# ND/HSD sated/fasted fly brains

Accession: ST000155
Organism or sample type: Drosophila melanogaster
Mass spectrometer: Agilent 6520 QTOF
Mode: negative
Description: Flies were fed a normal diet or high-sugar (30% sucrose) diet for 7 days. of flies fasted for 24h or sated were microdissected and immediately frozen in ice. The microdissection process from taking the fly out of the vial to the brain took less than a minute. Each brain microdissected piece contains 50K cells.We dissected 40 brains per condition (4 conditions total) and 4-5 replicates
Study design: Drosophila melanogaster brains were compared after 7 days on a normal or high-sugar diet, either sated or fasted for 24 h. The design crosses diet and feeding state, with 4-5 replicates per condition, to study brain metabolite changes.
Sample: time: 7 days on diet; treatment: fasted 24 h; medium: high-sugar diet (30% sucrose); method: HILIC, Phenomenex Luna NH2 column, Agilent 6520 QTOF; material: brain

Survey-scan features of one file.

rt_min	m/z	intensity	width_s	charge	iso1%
21.38	312.980	7.0e2	20	-	-
21.40	150.937	1.4e3	46	-	-
21.41	254.956	8.7e2	41	-	-
21.41	176.981	7.9e2	8	-	-
21.43	364.888	9.6e2	63	-	-
21.45	94.982	7.6e2	28	-	-
21.46	252.925	1.7e3	16	-	-
21.46	490.801	1.2e3	77	-	-
21.46	260.919	1.0e3	11	-	-
21.46	691.975	9.2e2	34	-	-
21.46	329.034	8.4e2	15	-	-
21.48	314.893	1.0e3	45	-	-
21.48	416.871	1.0e3	21	-	-
21.48	983.999	8.6e2	15	-	-
21.48	350.857	7.1e2	36	-	-
21.50	455.836	1.0e3	36	-	-
21.51	311.903	1.2e3	35	-	-
21.51	165.135	1.1e3	76	-	-
21.51	374.855	9.3e2	26	-	-
21.55	176.930	9.8e2	12	-	-
21.55	143.108	7.7e2	48	-	-
21.55	662.156	6.8e2	9	-	-
21.55	171.139	6.7e2	11	-	-
21.56	212.912	1.0e3	6	-	-
21.56	260.917	8.7e2	10	-	-
21.56	560.807	7.4e2	30	-	-
21.60	186.975	1.4e3	29	-	-
21.60	354.852	7.8e2	9	-	-
21.61	198.954	1.2e3	48	-	-
21.61	309.506	1.0e3	11	-	-
21.61	199.169	7.3e2	6	-	-
21.61	275.879	7.3e2	22	-	-
21.63	455.833	8.5e2	9	-	-
21.63	620.016	7.4e2	12	-	-
21.63	293.996	6.6e2	15	-	-
21.65	176.933	1.2e3	28	-	-
21.65	371.975	1.1e3	15	-	-
21.65	98.953	1.0e3	138	-	-
21.66	294.994	1.9e3	20	-	-
21.66	89.045	1.2e3	9	-	-
21.66	152.930	7.2e2	29	-	-
21.66	612.923	6.5e2	28	-	-
21.68	152.047	1.4e3	10	-	-
21.68	374.975	7.8e2	10	-	-
21.70	90.020	1.1e3	9	-	-
21.70	416.102	1.0e3	12	-	-
21.70	111.009	9.8e2	14	-	-
21.70	161.020	7.5e2	13	-	-
21.70	152.933	7.0e2	11	-	-
21.70	285.046	6.6e2	10	-	-
21.71	431.112	1.4e3	9	-	-
21.71	586.926	1.0e3	14	-	-
21.71	450.946	8.5e2	24	-	-
21.71	516.930	6.6e2	12	-	-
21.73	458.967	1.2e3	20	-	-
21.73	168.965	8.5e2	7	-	-
21.73	71.034	6.8e2	12	-	-
21.73	740.189	6.5e2	11	-	-
21.75	205.035	8.0e2	10	-	-
21.76	371.870	7.7e2	7	-	-
21.76	535.937	6.5e2	9	-	-
21.78	255.233	1.2e3	103	-	-
21.80	171.139	8.1e2	8	-	-
21.80	285.099	8.1e2	12	-	-
21.81	134.973	9.5e2	50	-	-
21.81	596.817	7.7e2	10	1	59
21.83	217.005	6.7e2	6	-	-
21.85	314.893	1.0e3	16	-	-
21.85	612.917	6.5e2	14	-	-
21.85	432.831	6.4e2	8	-	-
21.86	252.924	1.5e3	11	-	-
21.86	212.913	1.4e3	24	-	-
21.86	260.921	1.4e3	21	-	-
21.88	371.867	9.4e2	44	-	-
21.90	288.910	1.5e3	11	-	-
21.90	114.926	1.4e3	132	-	-
21.90	413.823	9.6e2	19	-	-
21.90	262.962	7.0e2	6	-	-
21.91	254.905	1.2e3	17	-	-
21.91	340.937	1.1e3	12	-	-
21.91	169.993	6.5e2	10	-	-
21.93	259.921	1.4e3	82	-	-
21.93	306.075	7.6e2	11	-	-
21.93	348.854	6.6e2	7	-	-
21.93	167.022	6.6e2	28	-	-
21.95	196.906	1.2e3	12	-	-
21.95	371.870	8.6e2	9	-	-
21.95	682.793	7.3e2	6	-	-
21.95	418.910	7.3e2	9	-	-
21.95	291.086	6.8e2	11	-	-
21.96	214.914	1.7e3	49	-	-
21.98	432.825	8.3e2	14	-	-
21.98	115.076	7.0e2	21	-	-
22.00	252.922	1.4e3	26	-	-
22.00	300.013	8.0e2	17	-	-
22.01	520.846	1.1e3	65	-	-
22.01	390.868	9.8e2	20	-	-
22.01	254.957	9.5e2	26	-	-
22.01	152.934	8.4e2	12	-	-
22.01	658.786	8.3e2	12	-	-
22.01	431.833	6.6e2	21	-	-
22.03	186.974	1.5e3	14	-	-
22.03	141.016	8.9e2	20	-	-
22.03	276.876	7.0e2	11	-	-
22.03	276.930	6.6e2	8	-	-
22.03	683.790	6.4e2	41	-	-
22.05	260.917	1.2e3	13	-	-
22.05	143.108	9.9e2	9	-	-
22.05	285.047	7.5e2	14	-	-
22.06	655.793	6.7e2	29	-	-
22.06	177.037	6.7e2	7	-	-
22.08	176.930	1.4e3	4	-	-
22.08	392.856	7.8e2	27	-	-
22.08	595.788	7.3e2	18	-	-
22.10	314.889	9.5e2	9	-	-
22.11	212.911	1.2e3	8	-	-
22.11	442.869	9.5e2	89	-	-
22.11	374.858	9.2e2	15	-	-
22.13	283.263	7.3e2	44	-	-
22.16	287.912	9.7e2	41	-	-
22.16	176.981	8.9e2	19	-	-
22.16	236.911	7.9e2	11	-	-
22.16	658.794	6.8e2	10	-	-
22.18	194.902	1.1e3	12	-	-
22.18	166.974	9.2e2	10	-	-
22.18	639.783	8.6e2	25	-	-
22.18	253.019	7.1e2	14	-	-
22.20	176.932	1.3e3	25	-	-
22.20	383.899	9.1e2	12	-	-
22.21	272.880	1.2e3	61	-	-
22.21	557.863	9.2e2	14	-	-
22.21	497.897	9.1e2	13	-	-
22.21	419.918	8.6e2	10	-	-
22.21	322.930	7.4e2	10	-	-
22.21	276.881	7.4e2	21	-	-
22.23	324.932	1.4e3	12	-	-
22.23	275.881	7.1e2	16	-	-
22.23	313.903	6.7e2	7	-	-
22.23	427.906	6.6e2	11	-	-
22.25	138.937	1.4e3	74	-	-
22.25	150.939	1.3e3	46	-	-
22.28	413.871	1.1e3	7	-	-
22.28	413.824	1.0e3	7	-	-
22.28	167.026	7.3e2	6	-	-
22.28	492.796	7.2e2	20	-	-
22.31	208.069	7.4e2	6	-	-
22.35	253.020	7.7e2	22	-	-
22.36	430.830	1.7e3	8	-	-
22.36	168.964	7.8e2	12	-	-
22.36	152.931	7.7e2	21	-	-
22.38	174.057	7.4e2	63	-	-
22.40	596.811	9.7e2	35	1	57
22.40	94.982	8.2e2	43	-	-
22.40	622.824	8.1e2	16	-	-
22.41	176.045	1.2e3	52	-	-
22.41	1030.018	1.0e3	9	-	-
22.41	198.956	7.1e2	13	-	-
22.41	630.794	6.7e2	26	-	-
22.43	214.914	2.0e3	25	-	-
22.43	276.932	6.4e2	9	-	-
22.45	413.824	1.1e3	12	-	-
22.45	339.895	9.7e2	47	-	-
22.45	551.817	8.2e2	19	-	-
22.45	261.030	6.9e2	8	-	-
22.46	260.919	1.2e3	32	-	-
22.46	416.975	7.0e2	7	-	-
22.48	550.768	7.7e2	23	-	-
22.51	553.818	1.0e3	35	-	-
22.51	275.882	6.8e2	20	-	-
22.55	233.042	8.2e2	9	-	-
22.55	171.138	7.3e2	44	-	-
22.56	455.832	1.1e3	8	-	-
22.56	364.889	1.1e3	56	-	-
22.56	168.962	7.0e2	20	-	-
22.56	313.903	6.5e2	8	-	-
22.58	560.804	1.0e3	34	-	-
22.58	217.002	7.3e2	29	-	-
22.58	332.886	7.2e2	10	-	-
22.60	252.924	1.5e3	51	-	-
22.60	458.831	1.3e3	56	-	-
22.60	596.820	1.1e3	9	-	-
22.61	595.786	1.0e3	11	-	-
22.61	120.038	6.8e2	12	-	-
22.63	314.891	1.1e3	36	-	-
22.63	502.839	6.8e2	17	-	-
22.65	372.863	1.5e3	63	-	-
22.66	353.858	1.3e3	11	-	-
22.66	270.932	1.2e3	17	-	-
22.66	176.978	7.8e2	22	-	-
22.66	313.898	7.4e2	44	-	-
22.68	285.047	8.1e2	27	-	-
22.68	208.070	7.6e2	28	-	-
22.70	371.869	1.1e3	36	-	-
22.71	399.862	1.1e3	55	-	-
22.71	595.794	8.7e2	13	-	-
22.73	413.876	1.1e3	8	-	-
22.73	597.817	8.5e2	15	-	-
22.73	502.835	8.0e2	47	-	-
22.75	519.018	1.8e3	12	-	-
22.75	504.001	1.4e3	7	-	-
